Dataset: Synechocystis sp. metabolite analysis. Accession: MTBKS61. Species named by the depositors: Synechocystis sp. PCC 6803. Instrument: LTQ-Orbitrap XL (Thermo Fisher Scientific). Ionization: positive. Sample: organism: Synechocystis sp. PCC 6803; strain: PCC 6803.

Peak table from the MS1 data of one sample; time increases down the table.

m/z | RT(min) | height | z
309.5636 | 19.14 | 5.1e4 | -
234.5388 | 19.14 | 4.9e4 | -
1274.3000 | 19.14 | 4.5e4 | -
995.4388 | 19.14 | 4.3e4 | -
518.1728 | 19.14 | 3.9e4 | -
637.1613 | 19.14 | 3.7e4 | -
333.1403 | 19.14 | 3.3e4 | -
608.1000 | 19.18 | 1.9e5 | 1
348.0794 | 19.18 | 1.4e5 | -
348.0605 | 19.18 | 1.2e5 | -
1064.1791 | 19.18 | 3.9e4 | -
955.1635 | 19.18 | 3.8e4 | -
278.0634 | 19.18 | 3.8e4 | -
630.0818 | 19.22 | 1.5e5 | -
460.0215 | 19.22 | 1.4e5 | -
915.2131 | 19.22 | 1.3e5 | 1
739.0973 | 19.22 | 1.2e5 | -
225.0158 | 19.22 | 1.1e5 | -
386.0260 | 19.22 | 1.0e5 | -
1042.1968 | 19.22 | 9.4e4 | -
937.1949 | 19.22 | 8.6e4 | -
408.0079 | 19.22 | 7.1e4 | -
711.1283 | 19.22 | 6.2e4 | -
172.0716 | 19.22 | 4.9e4 | -
587.3033 | 19.22 | 3.7e4 | -
222.0116 | 19.26 | 8.2e4 | -
985.4506 | 19.26 | 6.4e4 | -
652.0639 | 19.26 | 5.2e4 | -
994.9371 | 19.26 | 4.3e4 | 1
761.0792 | 19.26 | 4.2e4 | -
378.0443 | 19.26 | 3.7e4 | -
983.9464 | 19.30 | 2.2e5 | 2
956.3439 | 19.30 | 1.1e5 | 1
1032.2123 | 19.30 | 7.2e4 | 1
528.0090 | 19.30 | 5.4e4 | -
1240.2944 | 19.30 | 5.2e4 | 1
219.0723 | 19.30 | 4.4e4 | -
348.0890 | 19.30 | 3.8e4 | -
644.3136 | 19.30 | 3.6e4 | -
348.1025 | 19.30 | 3.6e4 | -
704.1090 | 19.30 | 3.4e4 | -
578.1575 | 19.33 | 2.1e5 | 1
357.0456 | 19.33 | 1.3e5 | -
984.9493 | 19.33 | 1.3e5 | -
686.1529 | 19.33 | 1.2e5 | -
562.1623 | 19.33 | 1.1e5 | 1
682.1267 | 19.33 | 1.0e5 | 1
918.2323 | 19.33 | 1.0e5 | 1
586.1600 | 19.33 | 9.6e4 | -
1127.3503 | 19.33 | 6.6e4 | 1
1264.2923 | 19.33 | 5.5e4 | -
1080.8862 | 19.33 | 5.4e4 | -
600.1394 | 19.33 | 4.9e4 | -
190.0822 | 19.33 | 3.8e4 | -
1149.3319 | 19.33 | 3.7e4 | -
350.0788 | 19.33 | 3.6e4 | -
1242.3105 | 19.37 | 8.1e4 | 1
830.1954 | 19.37 | 6.9e4 | -
1141.9965 | 19.37 | 5.3e4 | -
961.1925 | 19.37 | 4.6e4 | -
548.1602 | 19.41 | 1.8e5 | 1
1010.2308 | 19.41 | 1.7e5 | 1
293.5687 | 19.41 | 1.6e5 | 2
808.2137 | 19.41 | 1.4e5 | 1
348.0586 | 19.41 | 1.1e5 | -
548.2117 | 19.41 | 1.0e5 | -
548.2185 | 19.41 | 7.0e4 | -
548.1163 | 19.41 | 6.0e4 | -
548.1309 | 19.41 | 5.8e4 | -
548.1472 | 19.41 | 5.2e4 | -
1208.3289 | 19.41 | 5.0e4 | 1
348.0852 | 19.41 | 5.0e4 | -
548.2543 | 19.41 | 4.7e4 | -
467.1002 | 19.41 | 4.3e4 | -
404.0253 | 19.41 | 3.6e4 | -
810.8739 | 19.41 | 3.1e4 | -
1117.3425 | 19.45 | 1.7e5 | 1
1210.3441 | 19.45 | 1.6e5 | 1
939.2107 | 19.45 | 1.2e5 | 1
1139.3245 | 19.45 | 9.6e4 | 1
1115.3263 | 19.45 | 8.6e4 | 1
882.2400 | 19.45 | 8.4e4 | 1
566.1936 | 19.45 | 8.4e4 | -
285.5799 | 19.45 | 7.2e4 | -
1442.4196 | 19.45 | 5.1e4 | 1
1094.9932 | 19.45 | 4.8e4 | 1
852.1771 | 19.45 | 4.5e4 | -
818.9139 | 19.45 | 4.2e4 | -
601.0951 | 19.45 | 4.2e4 | -
1137.3079 | 19.45 | 3.8e4 | -
904.2216 | 19.45 | 3.6e4 | -
548.1977 | 19.49 | 2.1e5 | 1
1084.0026 | 19.49 | 2.0e5 | 2
308.0641 | 19.49 | 1.3e5 | -
660.1347 | 19.49 | 1.2e5 | 1
549.1988 | 19.49 | 7.2e4 | -
1232.3259 | 19.49 | 7.2e4 | 1
608.1211 | 19.49 | 5.7e4 | -
1156.4570 | 19.49 | 4.9e4 | 1
548.2452 | 19.49 | 3.9e4 | -
548.1229 | 19.49 | 3.7e4 | -
1105.9846 | 19.49 | 3.5e4 | 2
1141.4950 | 19.49 | 3.5e4 | 1
911.2420 | 19.49 | 3.4e4 | -
548.1499 | 19.52 | 6.2e4 | -
602.1030 | 19.52 | 5.4e4 | -
202.0474 | 19.56 | 1.2e5 | -
599.1872 | 19.56 | 5.7e4 | -
234.9978 | 19.56 | 4.3e4 | -
435.1355 | 19.56 | 3.9e4 | -
265.1029 | 19.60 | 9.9e4 | -
665.1728 | 19.60 | 4.8e4 | -
729.1134 | 19.60 | 4.6e4 | -
304.1002 | 19.65 | 7.0e4 | -
200.0758 | 19.65 | 4.7e4 | -
315.0766 | 19.65 | 3.6e4 | -
707.1313 | 19.69 | 1.9e5 | 1
378.0438 | 19.69 | 3.5e4 | -
511.1703 | 19.73 | 7.9e4 | -
307.0796 | 19.73 | 4.9e4 | -
960.3534 | 19.78 | 3.8e4 | 1
299.0817 | 19.84 | 7.6e4 | -
810.3699 | 19.84 | 3.3e4 | -
410.1668 | 19.89 | 7.6e4 | -
235.1877 | 19.95 | 5.6e4 | -
242.9824 | 20.00 | 1.1e5 | -
249.2060 | 20.00 | 9.9e4 | 1
236.9981 | 20.00 | 7.5e4 | -
158.0964 | 20.00 | 6.4e4 | -
426.1618 | 20.00 | 3.5e4 | -
1110.6659 | 20.06 | 5.5e4 | -
866.3905 | 20.06 | 5.1e4 | -
175.1310 | 20.06 | 4.8e4 | -
1081.5541 | 20.06 | 4.3e4 | -
535.2699 | 20.06 | 3.2e4 | -
235.1748 | 20.17 | 6.3e4 | -
810.3790 | 20.17 | 5.1e4 | 1
411.2031 | 20.22 | 4.5e4 | -
1062.4995 | 20.22 | 3.2e4 | 1
552.1783 | 20.28 | 1.3e5 | 1
200.0318 | 20.28 | 4.4e4 | -
160.0353 | 20.33 | 1.1e5 | -
578.1940 | 20.39 | 3.8e4 | -
822.9095 | 20.44 | 9.4e4 | -
242.9253 | 20.44 | 6.5e4 | -
540.1671 | 20.44 | 3.2e4 | -
432.1617 | 20.50 | 9.0e4 | 2
833.3994 | 20.50 | 6.9e4 | -
325.1128 | 20.50 | 5.7e4 | -
378.0803 | 20.50 | 3.4e4 | -
446.1592 | 20.55 | 1.1e5 | 2
487.1656 | 20.55 | 7.5e4 | 1
522.2028 | 20.55 | 7.5e4 | -
235.1758 | 20.55 | 7.1e4 | -
595.1456 | 20.55 | 4.6e4 | -
810.3863 | 20.55 | 4.5e4 | 2
419.4414 | 20.55 | 3.7e4 | -
505.1762 | 20.55 | 3.2e4 | -
217.1046 | 20.61 | 1.6e5 | -
536.1834 | 20.61 | 1.0e5 | 1
294.9388 | 20.61 | 7.7e4 | -
362.9262 | 20.61 | 6.4e4 | -
224.1856 | 20.61 | 3.4e4 | -
430.9136 | 20.66 | 3.5e4 | -
385.1287 | 20.71 | 9.4e4 | 1
184.1081 | 20.77 | 4.8e4 | -
810.9484 | 20.77 | 4.4e4 | -
312.0664 | 20.77 | 3.4e4 | -
236.0795 | 20.82 | 1.6e5 | -
957.4148 | 20.82 | 7.9e4 | 1
417.2219 | 20.82 | 5.2e4 | -
288.0929 | 20.82 | 4.0e4 | -
199.1271 | 20.88 | 1.3e5 | -
810.8792 | 20.88 | 4.5e4 | -
933.1013 | 20.88 | 4.0e4 | 1
420.1723 | 20.88 | 3.3e4 | -
886.3776 | 20.94 | 2.3e5 | 1
368.0229 | 20.94 | 1.7e5 | 1
667.2861 | 20.94 | 8.3e4 | 2
436.0102 | 20.94 | 7.0e4 | -
971.9410 | 20.94 | 6.3e4 | 2
647.1108 | 20.94 | 4.6e4 | -
362.0149 | 20.94 | 3.2e4 | -
210.0061 | 20.99 | 7.2e4 | -
810.4523 | 21.05 | 4.8e4 | -
324.0655 | 21.05 | 4.3e4 | -
324.0523 | 21.05 | 3.2e4 | -
810.4428 | 21.10 | 6.0e4 | -
378.0425 | 21.10 | 4.7e4 | -
1123.7205 | 21.10 | 3.4e4 | 1
382.0756 | 21.10 | 3.3e4 | -
325.1604 | 21.10 | 3.2e4 | -
532.1521 | 21.16 | 2.2e5 | 1
554.1340 | 21.16 | 3.6e4 | -
411.4539 | 21.22 | 5.6e4 | -
235.1870 | 21.32 | 4.6e4 | -
518.1727 | 21.32 | 4.5e4 | -
287.0761 | 21.38 | 4.7e4 | -
314.0909 | 21.38 | 3.3e4 | -
415.4483 | 21.43 | 1.2e5 | -
337.0936 | 21.43 | 1.1e5 | 2
866.8921 | 21.43 | 4.0e4 | -
403.1934 | 21.43 | 3.7e4 | -
255.5697 | 21.48 | 1.4e5 | 2
217.1546 | 21.48 | 3.9e4 | -
295.0736 | 21.48 | 3.8e4 | -
1080.2178 | 21.54 | 5.1e4 | -
1118.7230 | 21.59 | 2.1e5 | -
1146.7540 | 21.59 | 1.3e5 | -
1620.8252 | 21.59 | 7.9e4 | 1
252.2168 | 21.59 | 5.9e4 | -
1115.0535 | 21.59 | 4.2e4 | -
215.1253 | 21.59 | 4.2e4 | -
1148.7602 | 21.59 | 3.2e4 | -
209.9460 | 21.65 | 7.5e4 | -
240.1805 | 21.65 | 3.3e4 | -
1080.8860 | 21.70 | 8.1e4 | -
1081.2199 | 21.70 | 5.9e4 | -
179.0637 | 21.76 | 2.0e5 | -
1361.2610 | 21.76 | 8.1e4 | -
548.2694 | 21.76 | 7.2e4 | 3
1114.5518 | 21.76 | 4.1e4 | -
830.2901 | 21.76 | 3.2e4 | -
843.4540 | 21.81 | 3.3e4 | -
181.0733 | 21.87 | 4.8e4 | -
1152.8492 | 21.98 | 3.3e4 | -
415.6992 | 22.09 | 5.5e4 | -
296.1161 | 22.09 | 3.4e4 | -
523.1881 | 22.09 | 3.3e4 | -
484.2137 | 22.14 | 3.3e4 | -
339.0552 | 22.20 | 7.4e4 | -
562.8375 | 22.20 | 3.3e4 | -
832.3966 | 22.25 | 1.7e5 | 2
1147.7575 | 22.25 | 1.0e5 | -
863.0446 | 22.25 | 9.6e4 | -
173.0784 | 22.25 | 9.5e4 | -
235.1751 | 22.25 | 6.6e4 | -
338.5762 | 22.25 | 4.7e4 | -
831.3353 | 22.25 | 3.3e4 | 1
675.1418 | 22.25 | 3.2e4 | -
432.0257 | 22.31 | 1.3e5 | 2
339.0723 | 22.31 | 3.4e4 | -
337.0937 | 22.41 | 2.1e5 | 2
172.1525 | 22.41 | 6.5e4 | -
435.1670 | 22.47 | 3.6e4 | -
1360.7595 | 22.52 | 5.8e4 | -
290.1346 | 22.52 | 4.1e4 | -
538.1990 | 22.58 | 5.7e4 | 1
562.3360 | 22.58 | 3.8e4 | -
419.1905 | 22.63 | 6.7e4 | -
296.1161 | 22.63 | 4.3e4 | -
229.0565 | 22.63 | 3.8e4 | -
293.5777 | 22.69 | 1.2e5 | 2
464.1373 | 22.69 | 1.2e5 | 1
810.8836 | 22.69 | 5.3e4 | -
486.1193 | 22.69 | 4.0e4 | -
872.3613 | 22.69 | 3.3e4 | -
322.0990 | 22.74 | 3.4e4 | -
195.5757 | 22.74 | 3.2e4 | -
665.1517 | 22.79 | 1.9e5 | 1
294.5584 | 22.79 | 1.0e5 | 2
687.1336 | 22.79 | 8.7e4 | 1
709.1154 | 22.79 | 4.0e4 | -
341.0620 | 22.79 | 3.2e4 | -
349.0481 | 22.84 | 6.3e4 | -
536.1834 | 22.90 | 1.2e5 | 1
631.0743 | 22.90 | 5.2e4 | 1
588.1760 | 22.90 | 4.3e4 | -
235.1692 | 22.90 | 3.2e4 | -
539.1831 | 22.95 | 6.4e4 | 1
810.9487 | 22.95 | 5.5e4 | -
811.3919 | 22.95 | 3.8e4 | -
632.0468 | 22.95 | 3.2e4 | -
221.0590 | 22.95 | 3.2e4 | -
661.0003 | 23.01 | 1.8e5 | -
230.0372 | 23.01 | 7.6e4 | -
531.2520 | 23.01 | 5.8e4 | -
667.1132 | 23.12 | 6.6e4 | -
656.1802 | 23.12 | 3.4e4 | -
586.1600 | 23.12 | 3.3e4 | -
229.0879 | 23.17 | 1.3e5 | 2
627.1747 | 23.17 | 3.7e4 | -
315.0889 | 23.17 | 3.2e4 | -
322.0619 | 23.23 | 1.2e5 | 2
571.2457 | 23.23 | 9.0e4 | 1
609.0923 | 23.23 | 7.7e4 | 1
392.2874 | 23.23 | 3.6e4 | -
665.1516 | 23.28 | 2.0e5 | -
652.0527 | 23.28 | 1.5e5 | -
684.2557 | 23.28 | 1.4e5 | 1
235.1853 | 23.28 | 9.0e4 | -
1080.5520 | 23.28 | 8.5e4 | -
655.1995 | 23.28 | 8.3e4 | 2
571.0701 | 23.28 | 6.6e4 | -
430.1554 | 23.28 | 5.3e4 | -
322.0809 | 23.28 | 4.1e4 | -
322.0780 | 23.28 | 3.7e4 | -
682.9823 | 23.28 | 3.6e4 | 1
353.0915 | 23.28 | 3.4e4 | -
662.0076 | 23.28 | 3.2e4 | -
625.1153 | 23.28 | 3.1e4 | -
321.0806 | 23.32 | 1.5e5 | 2
649.2185 | 23.32 | 1.0e5 | 1
361.0777 | 23.32 | 8.0e4 | 2
1143.5261 | 23.37 | 7.0e4 | 2
890.9389 | 23.37 | 3.4e4 | -
558.9194 | 23.42 | 1.0e5 | -
588.1758 | 23.42 | 6.7e4 | -
553.5954 | 23.47 | 1.4e5 | -
596.1682 | 23.47 | 8.8e4 | 1
246.0906 | 23.47 | 7.0e4 | -
519.1866 | 23.47 | 6.4e4 | -
403.0300 | 23.47 | 5.7e4 | -
620.0101 | 23.47 | 5.4e4 | -
419.4413 | 23.47 | 4.8e4 | -
674.0346 | 23.47 | 4.8e4 | -
578.8127 | 23.47 | 4.1e4 | -
291.1298 | 23.53 | 1.6e5 | -
415.1975 | 23.53 | 1.3e5 | -
605.1549 | 23.53 | 7.4e4 | -
241.0310 | 23.53 | 6.8e4 | -
274.1033 | 23.53 | 6.4e4 | -
343.0936 | 23.53 | 4.8e4 | -
250.0617 | 23.53 | 4.6e4 | -
227.9828 | 23.53 | 3.7e4 | -
551.3515 | 23.58 | 8.2e4 | 2
275.0840 | 23.58 | 5.1e4 | -
211.1416 | 23.58 | 4.6e4 | -
173.0301 | 23.58 | 4.5e4 | -
625.2755 | 23.58 | 3.4e4 | -
185.5405 | 23.58 | 3.2e4 | -
542.1703 | 23.64 | 7.7e4 | -
578.1197 | 23.64 | 7.5e4 | -
810.8871 | 23.64 | 5.0e4 | -
305.5324 | 23.64 | 4.4e4 | -
176.5622 | 23.64 | 4.1e4 | -
376.0477 | 23.64 | 3.3e4 | -
891.4402 | 23.64 | 3.2e4 | -
701.0871 | 23.68 | 4.0e4 | -
839.4266 | 23.68 | 3.2e4 | -
235.1753 | 23.71 | 6.4e4 | -
874.4441 | 23.71 | 5.6e4 | 2
378.0435 | 23.71 | 4.4e4 | -
1168.2892 | 23.71 | 4.0e4 | -
189.1565 | 23.71 | 3.9e4 | -
307.0564 | 23.74 | 1.8e5 | 2
308.0734 | 23.74 | 1.2e5 | -
611.1257 | 23.74 | 5.4e4 | -
810.9488 | 23.74 | 4.4e4 | -
1153.7658 | 23.74 | 4.2e4 | -
541.9494 | 23.74 | 3.6e4 | -
1220.2410 | 23.77 | 1.4e5 | -
613.1319 | 23.77 | 1.4e5 | -
319.0622 | 23.77 | 9.0e4 | -
307.0215 | 23.77 | 8.2e4 | -
307.1301 | 23.77 | 7.3e4 | -
307.1469 | 23.77 | 7.2e4 | -
307.0375 | 23.77 | 7.1e4 | -
1152.7632 | 23.77 | 6.2e4 | 3
307.3174 | 23.77 | 4.0e4 | -
1221.4332 | 23.77 | 3.5e4 | -
298.0969 | 23.77 | 3.2e4 | -
309.0785 | 23.80 | 2.3e5 | -
307.0545 | 23.80 | 1.9e5 | 2
857.4276 | 23.80 | 1.9e5 | 2
1021.2608 | 23.80 | 1.9e5 | 3
639.6147 | 23.80 | 1.8e5 | -
916.7002 | 23.80 | 1.7e5 | 2
610.6240 | 23.80 | 1.6e5 | -
637.1368 | 23.80 | 1.5e5 | -
1117.9941 | 23.80 | 1.5e5 | -
215.0491 | 23.80 | 1.4e5 | -
613.1813 | 23.80 | 1.4e5 | 1
153.2899 | 23.80 | 1.3e5 | -
1236.3026 | 23.80 | 1.3e5 | 2
890.7245 | 23.80 | 1.0e5 | 2
968.2232 | 23.80 | 9.5e4 | 2
307.5960 | 23.80 | 9.2e4 | 2
298.5699 | 23.80 | 8.4e4 | -
887.2002 | 23.80 | 7.6e4 | -
1531.8897 | 23.80 | 7.6e4 | 2
624.1415 | 23.80 | 7.4e4 | -
942.2179 | 23.80 | 7.0e4 | 2
938.2093 | 23.80 | 7.0e4 | -
1039.5669 | 23.80 | 6.8e4 | -
437.0978 | 23.80 | 6.7e4 | -
613.1203 | 23.80 | 6.6e4 | -
613.0914 | 23.80 | 5.8e4 | -
307.6066 | 23.80 | 5.6e4 | -
534.9359 | 23.80 | 5.5e4 | -
1197.3024 | 23.80 | 5.0e4 | -
196.0910 | 23.80 | 4.5e4 | -
1554.3703 | 23.80 | 4.0e4 | -
1164.5058 | 23.80 | 3.9e4 | -
380.0417 | 23.80 | 3.9e4 | -
1250.2926 | 23.80 | 3.6e4 | -
1893.0930 | 23.80 | 3.3e4 | -
887.7003 | 23.80 | 3.3e4 | -
554.1939 | 23.83 | 1.7e5 | 1
1225.9784 | 23.83 | 1.6e5 | 1
